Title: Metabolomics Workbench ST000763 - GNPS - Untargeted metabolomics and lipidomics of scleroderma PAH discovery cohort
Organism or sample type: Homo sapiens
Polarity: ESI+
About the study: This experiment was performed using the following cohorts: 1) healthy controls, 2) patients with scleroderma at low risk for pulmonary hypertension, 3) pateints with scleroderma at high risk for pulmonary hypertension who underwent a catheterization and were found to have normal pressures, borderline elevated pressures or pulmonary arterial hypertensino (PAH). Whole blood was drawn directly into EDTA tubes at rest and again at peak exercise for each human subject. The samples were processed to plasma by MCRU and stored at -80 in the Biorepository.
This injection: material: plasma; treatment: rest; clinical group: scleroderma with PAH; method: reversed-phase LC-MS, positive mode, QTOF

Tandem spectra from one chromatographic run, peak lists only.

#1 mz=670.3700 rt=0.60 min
119.0860=0.04,152.0674=0.05,165.0710=0.04,167.0853=0.98,256.1689=1.00,281.1366=0.05,415.2090=0.17,432.2404=0.11,
670.3743=0.38

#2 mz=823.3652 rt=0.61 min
409.1591=0.23,437.1926=1.00,823.3633=0.28

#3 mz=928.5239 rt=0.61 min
415.2108=0.05,513.1781=0.14,514.1819=0.16,514.3150=1.00,868.3656=0.04

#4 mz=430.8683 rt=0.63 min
119.0831=0.04,133.0638=0.76,151.0766=0.14,279.1226=0.37,297.1347=0.92,297.1492=0.13,377.2709=0.15,413.1974=0.57,
415.1945=0.15,415.2109=1.00,415.2426=0.30

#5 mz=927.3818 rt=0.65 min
453.1564=0.08,513.1777=1.00,867.3610=0.16,927.3793=0.33

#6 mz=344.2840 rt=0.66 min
85.0303=0.17,98.9846=0.20,133.0863=0.05,152.0658=0.05,153.0671=0.05,174.9936=0.19,215.0209=0.03,221.1129=0.03,
233.0363=0.10,251.0048=0.14,285.2072=0.12,291.2295=0.04,309.2450=0.04,327.0034=0.27,327.0383=0.04,327.0812=1.00,
344.2806=0.94

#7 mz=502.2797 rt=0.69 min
70.0670=0.01,88.0772=0.22,88.1136=0.12,119.0859=0.10,135.0822=0.02,281.1401=0.02,415.2119=0.21,500.6889=0.01,
502.2837=1.00

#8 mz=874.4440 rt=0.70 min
119.0859=0.05,281.1408=0.03,415.2147=0.42,432.2411=0.07,443.2078=0.27,459.1761=0.05,460.2696=1.00,874.4346=0.03

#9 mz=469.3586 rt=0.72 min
86.0973=0.07,100.1133=0.04,235.1799=1.00

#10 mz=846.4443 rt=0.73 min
119.0862=0.10,135.0809=0.03,281.1387=0.08,415.2107=1.00,432.2376=0.28,846.4404=0.12

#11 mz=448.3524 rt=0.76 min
105.0709=0.05,119.0872=0.09,133.0649=1.00,135.0778=0.08,151.0862=0.05,163.0770=0.09,279.1228=0.28,282.1375=0.12,
297.1310=0.76,354.1960=0.16,388.1992=0.10,395.2838=0.11,430.8817=0.05,431.1782=0.27,431.2124=0.84,431.2532=0.11,
431.3117=0.34,431.3415=0.12

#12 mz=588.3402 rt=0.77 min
88.0744=0.03,100.1143=0.05,260.0008=0.03,299.1467=0.03,334.0658=0.10,337.1611=0.05,394.0726=0.09,437.1907=0.05,
438.1808=0.05,454.2641=0.05,454.2840=0.04,468.1375=0.27,489.2245=0.08,489.2505=0.05,528.1135=0.05,528.1553=0.63,
529.1620=0.07,588.3444=1.00
